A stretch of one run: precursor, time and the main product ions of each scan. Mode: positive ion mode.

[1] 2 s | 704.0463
# mass	Abund
644.0120	100
645.0120	16
602.0336	7
622.0325	5
685.9650	5

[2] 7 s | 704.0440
# mass	Abund
644.0117	100
645.0140	15
602.0269	12
622.0291	10
646.0165	5
83.0219	3

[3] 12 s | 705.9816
# mass	Abund
216.9232	100
206.8930	45
226.9526	38
218.9201	36
203.0528	34
256.8213	32
112.8951	30
280.0910	26
460.9639	23
232.8970	23
96.9218	23
158.9646	23
80.9481	23
278.8926	21
266.8503	21
264.8515	20
208.8907	20
390.7972	17
114.8941	16
98.9186	15
198.8620	15
200.0376	15

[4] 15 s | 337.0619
# mass	Abund
337.0605	100
279.0561	74
204.0246	62
132.0030	60
146.0186	36
203.0755	30
178.0087	25
175.0452	20
221.0184	16
138.0528	14
261.0463	13
233.0516	13
221.0503	10
235.0644	9
160.0350	8
221.0861	8
217.0558	7
96.9218	6
205.0276	6
164.0293	6
280.0586	6
247.0661	6

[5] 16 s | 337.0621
# mass	Abund
337.0613	100
204.0243	71
279.0569	63
132.0036	58
146.0197	42
203.0771	40
178.0080	27
175.0457	17
233.0518	14
261.0446	12
138.0521	12
221.0207	10
247.0643	8
235.0673	8
160.0343	7
164.0264	7
205.0273	7
203.0431	6
221.0473	6
189.0617	6
182.0414	5
103.9848	5

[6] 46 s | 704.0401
# mass	Abund
644.0119	100
645.0130	14
602.0266	10
622.0179	5
84.0835	4
643.9415	4

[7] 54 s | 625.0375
# mass	Abund
622.0288	100
623.0319	19
540.0057	12
477.9890	5
558.0167	4
393.9717	3
475.9942	2
455.9882	2
541.0096	2
415.9736	2
331.9547	1
413.9771	1
351.9613	1

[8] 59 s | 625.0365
# mass	Abund
622.0291	100
623.0320	19
540.0062	12
477.9893	5
558.0171	4
475.9955	3
393.9716	3
455.9880	2
415.9727	2
541.0088	2
413.9787	2
331.9536	2

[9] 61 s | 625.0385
# mass	Abund
622.0289	100
623.0318	19
540.0059	12
477.9900	5
558.0164	4
393.9719	3
475.9931	3
455.9877	2
415.9728	2
541.0082	2
413.9763	2
331.9554	2
351.9618	1

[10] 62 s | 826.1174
# mass	Abund
622.0291	100
188.0703	32
205.0967	15
623.0346	13
189.0749	5
206.1013	4
146.0591	3
624.0312	2
540.0042	2
621.8718	1
190.0721	1
541.0189	1

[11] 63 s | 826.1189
# mass	Abund
622.0289	100
188.0708	37
205.0982	14
623.0290	11
189.0751	7
206.1012	2
159.0915	2
540.0131	2
311.9460	1
170.0588	1
624.0450	1
146.0618	1

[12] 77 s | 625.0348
# mass	Abund
622.0284	100
623.0314	19
540.0057	12
477.9893	4
558.0161	4
393.9716	3
455.9882	2
475.9941	2
541.0087	2
413.9772	2
331.9539	2
415.9735	2

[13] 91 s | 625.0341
# mass	Abund
622.0286	100
623.0309	19
540.0067	12
477.9894	5
558.0168	4
393.9712	3
475.9930	3
455.9889	2
541.0100	2
413.9767	2
415.9718	2
331.9548	2

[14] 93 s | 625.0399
# mass	Abund
622.0286	100
623.0317	19
540.0065	12
477.9893	5
558.0180	4
475.9948	3
393.9701	2
455.9877	2
413.9783	2
415.9733	2
541.0105	1
331.9547	1
351.9588	1

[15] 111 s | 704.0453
# mass	Abund
644.0109	100
645.0109	19
602.0232	9
622.0317	8
84.0833	8
603.0242	5
84.9616	4

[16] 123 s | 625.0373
# mass	Abund
622.0289	100
623.0315	20
540.0063	13
477.9906	5
558.0172	4
393.9709	3
475.9941	3
455.9874	3
413.9759	2
415.9719	2
331.9546	1
541.0075	1
351.9601	1

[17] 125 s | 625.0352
# mass	Abund
622.0287	100
623.0319	19
540.0065	12
477.9904	5
558.0172	4
475.9932	3
455.9878	2
393.9706	2
413.9773	2
541.0094	2
415.9725	2
331.9544	1
351.9607	1

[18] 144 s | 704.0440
# mass	Abund
644.0084	100
645.0169	16
602.0314	9
622.0298	6

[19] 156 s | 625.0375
# mass	Abund
622.0281	100
623.0314	19
540.0052	12
477.9896	5
558.0159	4
455.9876	3
393.9720	3
475.9942	3
413.9766	2
415.9729	2
331.9531	1
541.0103	1

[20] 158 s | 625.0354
# mass	Abund
622.0286	100
623.0312	19
540.0064	12
477.9902	4
558.0173	4
475.9943	3
393.9718	2
455.9881	2
415.9727	2
541.0094	2
331.9542	1
413.9763	1
351.9592	1

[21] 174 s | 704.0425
# mass	Abund
644.0109	100
645.0083	12
602.0342	6
500.8864	4

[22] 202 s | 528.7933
# mass	Abund
364.2138	100
528.7922	62
187.1442	61
364.7160	48
215.1402	21
355.7015	17
175.1180	16
356.2056	16
365.2171	12
86.0973	12
345.2254	11
366.1786	9
199.1066	9
213.0882	9
484.2924	8
112.0869	7
251.1678	7
101.0717	7
306.6828	7
169.1368	6
188.1469	6
232.1387	6

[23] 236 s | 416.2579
# mass	Abund
221.1037	100
249.0983	92
362.1849	32
183.1495	25
147.1122	18
211.1468	18
110.0718	17
130.0893	15
86.0982	15
250.0954	14
176.0796	10
129.0999	10
222.1052	10
84.0809	9
363.1895	7
260.1985	7
289.0383	6
166.0593	6
334.1856	5

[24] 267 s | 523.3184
# mass	Abund
169.1344	100
199.1806	62
86.0968	41
197.1290	38
147.1122	29
381.2124	29
410.2312	29
510.2540	25
243.1336	23
120.0819	22
227.1772	22
70.0666	20
130.0876	20
294.1828	19
310.2110	19
213.1593	15
170.1370	13
439.2620	12
330.1721	12
129.1016	11
185.1668	10
207.1144	8

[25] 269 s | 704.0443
# mass	Abund
342.2396	100
249.0979	95
211.1437	59
362.1827	58
644.0085	54
183.1494	45
343.2392	22
221.1054	15
245.1879	14
455.3210	14
363.1808	13
572.3207	11
250.0913	9
324.2304	8
212.1442	7
573.3121	7
460.2443	6
334.1911	6
622.0254	5
459.2374	5
645.0182	5
335.1936	4

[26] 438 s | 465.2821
# mass	Abund
465.2829	100
292.3011	67
310.3113	14
293.3044	9
171.1170	4
203.1816	4

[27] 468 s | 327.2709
# mass	Abund
186.2228	100
77.0060	26
184.2061	15
91.0519	10

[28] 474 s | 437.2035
# mass	Abund
437.2037	100
155.0105	16
98.9880	5
180.9629	2

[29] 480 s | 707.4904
# mass	Abund
707.4913	100
437.2019	5
468.2944	4

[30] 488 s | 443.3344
# mass	Abund
443.3344	100
441.2362	10
176.9930	1
261.1340	1

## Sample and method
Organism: Homo sapiens
Acquired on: maXis
Material: blood plasma
Mdd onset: Before HIV
Clinical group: HIV+, Lifetime MDD
Data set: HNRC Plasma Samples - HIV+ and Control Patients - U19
